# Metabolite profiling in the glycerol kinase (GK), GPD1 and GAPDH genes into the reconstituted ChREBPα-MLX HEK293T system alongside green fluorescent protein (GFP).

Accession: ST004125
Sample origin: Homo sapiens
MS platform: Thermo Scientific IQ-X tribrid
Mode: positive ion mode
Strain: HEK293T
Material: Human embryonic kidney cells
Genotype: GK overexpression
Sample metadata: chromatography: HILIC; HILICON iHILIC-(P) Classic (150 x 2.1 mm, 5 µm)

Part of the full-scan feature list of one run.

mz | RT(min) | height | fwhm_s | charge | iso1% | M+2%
102.128 | 7.28 | 8.8e5 | 12 | - | - | -
258.091 | 7.28 | 8.4e5 | 6 | - | - | -
156.077 | 7.30 | 1.0e8 | 7 | 1 | 6 | -
116.071 | 7.30 | 2.8e7 | 6 | 1 | 4 | -
288.075 | 7.30 | 1.7e7 | 6 | 1 | 10 | 5
162.113 | 7.30 | 9.1e6 | 4 | 1 | 9 | -
126.022 | 7.30 | 4.1e6 | 6 | - | - | -
118.086 | 7.30 | 2.5e6 | 17 | 1 | 4 | 4
146.118 | 7.30 | 1.6e6 | 4 | - | - | -
247.140 | 7.30 | 1.3e6 | 6 | - | - | -
270.065 | 7.30 | 1.1e6 | 6 | - | - | -
301.127 | 7.30 | 1.1e6 | 7 | - | - | -
157.074 | 7.30 | 9.6e5 | 6 | - | - | -
377.123 | 7.30 | 8.9e5 | 6 | - | - | -
182.081 | 7.30 | 7.8e5 | 6 | - | - | -
575.142 | 7.30 | 7.7e5 | 4 | - | - | -
70.065 | 7.30 | 7.3e5 | 7 | - | - | -
90.055 | 7.33 | 6.8e7 | 6 | 1 | 3 | -
666.132 | 7.35 | 3.5e6 | 9 | 1 | 27 | 4
90.055 | 7.38 | 2.6e7 | 6 | - | - | -
132.079 | 7.38 | 5.6e6 | 6 | 1 | 8 | 28
263.146 | 7.40 | 2.0e7 | 9 | 1 | 8 | 1
133.074 | 7.40 | 4.1e6 | 12 | 1 | 4 | -
525.286 | 7.40 | 1.0e6 | 6 | - | - | -
132.077 | 7.43 | 3.2e8 | 13 | 1 | 0 | -
133.080 | 7.43 | 1.6e7 | 12 | 1 | 1 | -
389.180 | 7.43 | 7.5e6 | 7 | 1 | 12 | -
258.110 | 7.45 | 1.1e8 | 10 | 1 | 9 | 1
515.213 | 7.45 | 2.5e6 | 6 | 1 | 18 | -
104.107 | 7.45 | 1.6e6 | 6 | - | - | -
110.027 | 7.47 | 1.2e7 | 4 | 1 | 2 | -
348.071 | 7.47 | 1.4e6 | 13 | 1 | 12 | -
92.016 | 7.47 | 1.1e6 | 7 | - | - | -
110.027 | 7.50 | 8.1e6 | 9 | 1 | 4 | -
129.066 | 7.55 | 4.5e7 | 7 | 1 | 5 | -
83.060 | 7.55 | 2.2e6 | 7 | - | - | -
308.091 | 7.57 | 1.4e8 | 7 | 1 | 11 | 4
615.176 | 7.57 | 5.3e6 | 7 | 1 | 24 | 10
179.049 | 7.57 | 2.6e6 | 9 | - | - | -
346.048 | 7.57 | 2.1e6 | 7 | 1 | 13 | 14
330.074 | 7.57 | 1.0e6 | 9 | - | - | -
147.077 | 7.60 | 2.8e8 | 9 | 1 | 5 | 1
133.061 | 7.60 | 6.4e6 | 10 | 1 | 4 | -
101.071 | 7.60 | 5.4e6 | 6 | 1 | 4 | -
114.066 | 7.60 | 2.4e6 | 23 | - | - | -
130.050 | 7.62 | 1.4e8 | 9 | 1 | 6 | 1
84.044 | 7.62 | 1.5e7 | 9 | 1 | 4 | -
148.061 | 7.64 | 9.5e7 | 10 | 1 | 6 | 1
102.055 | 7.64 | 6.7e6 | 10 | 1 | 5 | -
147.070 | 7.64 | 1.3e6 | 9 | - | - | -
124.087 | 7.64 | 1.1e6 | 6 | - | - | -
101.071 | 7.67 | 4.4e6 | 6 | 1 | 5 | -
236.150 | 7.67 | 6.9e5 | 9 | 2 | 26 | -
194.048 | 7.69 | 3.0e6 | 7 | - | - | -
664.117 | 7.72 | 2.8e7 | 7 | 1 | 25 | 6
146.093 | 7.74 | 3.3e6 | 8 | 1 | 6 | -
90.055 | 7.77 | 1.3e7 | 5 | 1 | 6 | 1
123.055 | 7.77 | 4.3e6 | 17 | 1 | 6 | -
98.071 | 7.77 | 7.0e5 | 8 | - | - | -
90.055 | 7.79 | 2.1e7 | 12 | 1 | 4 | -
116.071 | 7.82 | 3.8e6 | 8 | - | - | -
162.113 | 7.84 | 1.5e6 | 8 | 1 | 7 | -
104.071 | 7.87 | 6.4e7 | 8 | 1 | 5 | -
87.044 | 7.87 | 1.9e7 | 8 | 1 | 4 | -
86.060 | 7.87 | 1.1e7 | 8 | 1 | 4 | -
162.076 | 7.87 | 2.7e6 | 8 | 1 | 5 | -
106.050 | 7.87 | 2.5e6 | 6 | - | - | -
134.045 | 7.87 | 2.5e6 | 11 | 1 | 5 | -
117.066 | 7.87 | 1.4e6 | 9 | 1 | 4 | -
274.069 | 7.87 | 1.2e6 | 6 | - | - | -
470.145 | 7.87 | 8.0e5 | 6 | 1 | 23 | -
228.100 | 7.89 | 7.6e6 | 8 | 1 | 7 | 1
245.113 | 7.89 | 2.9e6 | 6 | 1 | 11 | -
323.145 | 7.89 | 1.0e6 | 6 | 1 | 13 | -
212.095 | 7.92 | 3.7e6 | 8 | 1 | 7 | 4
156.042 | 7.94 | 3.0e6 | 8 | 1 | 3 | -
118.086 | 7.94 | 2.4e6 | 9 | - | - | -
768.123 | 7.94 | 7.6e5 | 8 | 1 | 24 | 9
339.109 | 7.97 | 1.6e6 | 6 | 1 | 9 | -
550.206 | 8.02 | 2.2e6 | 6 | 1 | 21 | 3
90.055 | 8.02 | 1.0e6 | 11 | - | - | -
184.073 | 8.05 | 1.6e8 | 14 | 1 | 6 | 1
367.140 | 8.05 | 3.0e7 | 8 | 1 | 11 | 2
216.063 | 8.05 | 9.7e6 | 8 | 1 | 5 | 1
198.053 | 8.05 | 1.3e6 | 8 | 1 | 6 | -
399.130 | 8.05 | 1.1e6 | 8 | 1 | 14 | -
222.029 | 8.05 | 1.0e6 | 14 | 1 | 5 | 8
184.066 | 8.10 | 8.5e5 | 12 | - | - | -
173.021 | 8.12 | 4.4e6 | 6 | 1 | 3 | -
262.051 | 8.12 | 2.5e6 | 17 | - | - | -
361.184 | 8.12 | 1.5e6 | 8 | 1 | 16 | -
227.114 | 8.12 | 8.5e5 | 6 | 1 | 10 | -
98.071 | 8.12 | 8.1e5 | 11 | - | - | -
364.073 | 8.12 | 7.1e5 | 6 | 1 | 8 | -
132.077 | 8.23 | 5.6e7 | 5 | 1 | 5 | -
258.111 | 8.23 | 1.1e7 | 5 | 1 | 8 | 1
116.071 | 8.23 | 9.8e6 | 6 | 1 | 5 | -
147.077 | 8.23 | 6.9e6 | 5 | 1 | 5 | -
162.113 | 8.23 | 4.2e6 | 5 | 1 | 7 | -
176.103 | 8.23 | 3.7e6 | 8 | 1 | 7 | -
148.061 | 8.23 | 3.2e6 | 5 | 1 | 4 | -
90.055 | 8.23 | 3.1e6 | 6 | 1 | 4 | -
130.050 | 8.23 | 2.7e6 | 5 | 1 | 6 | -
159.077 | 8.23 | 1.7e6 | 8 | 1 | 6 | -
146.118 | 8.23 | 1.1e6 | 5 | - | - | -
156.077 | 8.23 | 8.7e5 | 6 | 1 | 6 | 3
118.086 | 8.25 | 1.7e6 | 8 | 1 | 4 | -
138.055 | 8.33 | 2.9e6 | 9 | 1 | 7 | -
608.090 | 8.35 | 1.7e7 | 7 | 1 | 19 | 6
204.087 | 8.35 | 1.3e7 | 9 | 1 | 8 | 1
186.077 | 8.35 | 5.3e6 | 7 | 1 | 7 | -
819.126 | 8.35 | 4.5e6 | 7 | 1 | 24 | 6
405.010 | 8.35 | 1.4e6 | 7 | 1 | 13 | -
123.055 | 8.35 | 1.4e6 | 68 | - | - | -
168.066 | 8.35 | 1.2e6 | 9 | 1 | 8 | -
616.046 | 8.35 | 1.2e6 | 7 | 1 | 14 | -
144.066 | 8.35 | 1.1e6 | 7 | 1 | 7 | -
422.037 | 8.35 | 7.3e5 | 7 | - | - | -
423.080 | 8.40 | 1.0e7 | 7 | 1 | 9 | 2
634.116 | 8.40 | 1.7e6 | 7 | 1 | 17 | -
194.033 | 8.40 | 1.1e6 | 9 | - | - | -
212.043 | 8.42 | 9.8e7 | 10 | 1 | 5 | 1
132.077 | 8.42 | 2.6e7 | 10 | 1 | 5 | 1
258.110 | 8.42 | 3.9e6 | 12 | - | - | -
395.110 | 8.42 | 1.5e6 | 10 | 1 | 9 | -
213.041 | 8.42 | 1.0e6 | 10 | - | - | -
216.015 | 8.42 | 8.9e5 | 6 | - | - | -
234.025 | 8.42 | 8.3e5 | 6 | - | - | -
249.999 | 8.42 | 6.7e5 | 9 | - | - | -
114.066 | 8.45 | 1.3e7 | 9 | 1 | 5 | -
162.113 | 8.47 | 1.6e6 | 8 | - | - | -
324.060 | 8.47 | 1.4e6 | 9 | 1 | 7 | -
615.155 | 8.47 | 8.1e5 | 8 | 1 | 26 | -
98.984 | 8.58 | 7.2e5 | 6 | - | - | -
98.071 | 8.60 | 1.0e6 | 8 | - | - | -
428.038 | 8.63 | 1.4e7 | 9 | 1 | 12 | 2
335.075 | 8.63 | 1.9e6 | 8 | 1 | 11 | 2
209.059 | 8.63 | 1.0e6 | 8 | 1 | 6 | 4
308.092 | 8.65 | 2.9e6 | 35 | 1 | 10 | -
136.062 | 8.65 | 1.0e6 | 12 | 1 | 6 | -
248.077 | 8.68 | 5.6e6 | 9 | 1 | 10 | 1
205.082 | 8.70 | 9.8e5 | 9 | 1 | 7 | -
385.129 | 8.84 | 1.3e6 | 8 | 1 | 15 | 3
212.096 | 8.86 | 4.3e6 | 19 | - | - | -
298.098 | 8.86 | 9.6e5 | 9 | 1 | 13 | 4
191.067 | 8.86 | 9.3e5 | 9 | 1 | 6 | -
399.146 | 8.89 | 7.6e6 | 11 | 1 | 17 | 3
134.027 | 8.89 | 7.1e5 | 5 | - | - | -
134.027 | 8.94 | 1.9e6 | 6 | 1 | 5 | 4
223.075 | 8.97 | 5.6e7 | 9 | 1 | 7 | 4
261.031 | 8.97 | 1.2e6 | 9 | 1 | 7 | 10
310.114 | 8.97 | 1.2e6 | 9 | 1 | 10 | -
156.077 | 8.97 | 8.5e5 | 13 | 1 | 8 | -
245.057 | 8.97 | 6.8e5 | 11 | 1 | 5 | -
98.071 | 8.99 | 8.4e5 | 16 | - | - | -
405.010 | 9.04 | 3.3e6 | 9 | 1 | 8 | 3
308.092 | 9.04 | 3.0e6 | 17 | 1 | 10 | -
229.103 | 9.04 | 1.3e6 | 28 | - | - | -
584.090 | 9.04 | 1.1e6 | 9 | 1 | 18 | 5
228.100 | 9.12 | 1.8e7 | 28 | - | - | -
171.149 | 9.12 | 9.1e5 | 71 | - | - | -
118.086 | 9.15 | 1.6e6 | 47 | 1 | 6 | -
171.113 | 9.15 | 8.9e5 | 27 | 1 | 8 | -
98.071 | 9.23 | 8.1e5 | 8 | 1 | 4 | -
176.038 | 9.33 | 3.5e6 | 6 | 1 | 5 | 4
274.015 | 9.33 | 1.6e6 | 6 | 1 | 5 | 4
405.010 | 9.33 | 1.4e6 | 6 | 1 | 13 | -
422.037 | 9.33 | 1.2e6 | 6 | 1 | 13 | -
348.141 | 9.33 | 7.1e5 | 6 | 1 | 14 | -
277.103 | 9.41 | 8.2e5 | 8 | 1 | 10 | -
104.107 | 9.44 | 5.1e7 | 6 | 1 | 0 | -
508.003 | 9.44 | 2.0e7 | 9 | 1 | 11 | 3
105.110 | 9.44 | 3.5e6 | 9 | 1 | 3 | -
114.066 | 9.44 | 2.2e6 | 6 | - | - | -
123.040 | 9.44 | 1.0e6 | 6 | 1 | 3 | 17
243.074 | 9.44 | 7.7e5 | 14 | - | - | -
529.973 | 9.46 | 1.4e7 | 9 | 1 | 25 | 16
571.000 | 9.46 | 3.3e6 | 9 | 1 | 29 | 19
104.107 | 9.49 | 4.9e7 | 6 | 1 | 0 | -
136.062 | 9.49 | 2.0e6 | 7 | 1 | 6 | -
124.087 | 9.54 | 7.5e5 | 6 | - | - | -
104.107 | 9.61 | 1.8e7 | 6 | - | - | -
305.099 | 9.61 | 5.8e6 | 6 | 1 | 11 | 2
148.061 | 9.61 | 2.9e6 | 6 | 1 | 5 | -
308.092 | 9.61 | 1.9e6 | 14 | 1 | 9 | -
238.038 | 9.61 | 1.2e6 | 6 | 1 | 7 | 5
343.055 | 9.61 | 9.2e5 | 6 | 1 | 12 | -
147.077 | 9.61 | 8.5e5 | 14 | - | - | -
744.084 | 9.61 | 6.8e5 | 6 | 1 | 23 | 6
228.100 | 9.64 | 1.6e7 | 13 | 1 | 7 | 1
212.095 | 9.64 | 5.9e6 | 11 | 1 | 7 | 5
184.074 | 9.64 | 4.8e6 | 13 | 1 | 5 | 1
136.062 | 9.64 | 2.2e6 | 13 | 1 | 5 | -
120.066 | 9.64 | 1.2e6 | 14 | - | - | -
123.055 | 9.64 | 1.0e6 | 13 | 1 | 6 | -
277.104 | 9.77 | 9.9e5 | 6 | 1 | 10 | -
98.071 | 9.83 | 8.1e5 | 10 | - | - | -
613.160 | 9.88 | 1.7e7 | 5 | 1 | 25 | 11
242.642 | 9.88 | 1.5e7 | 9 | 2 | 27 | -
114.066 | 9.88 | 3.7e6 | 242 | - | - | -
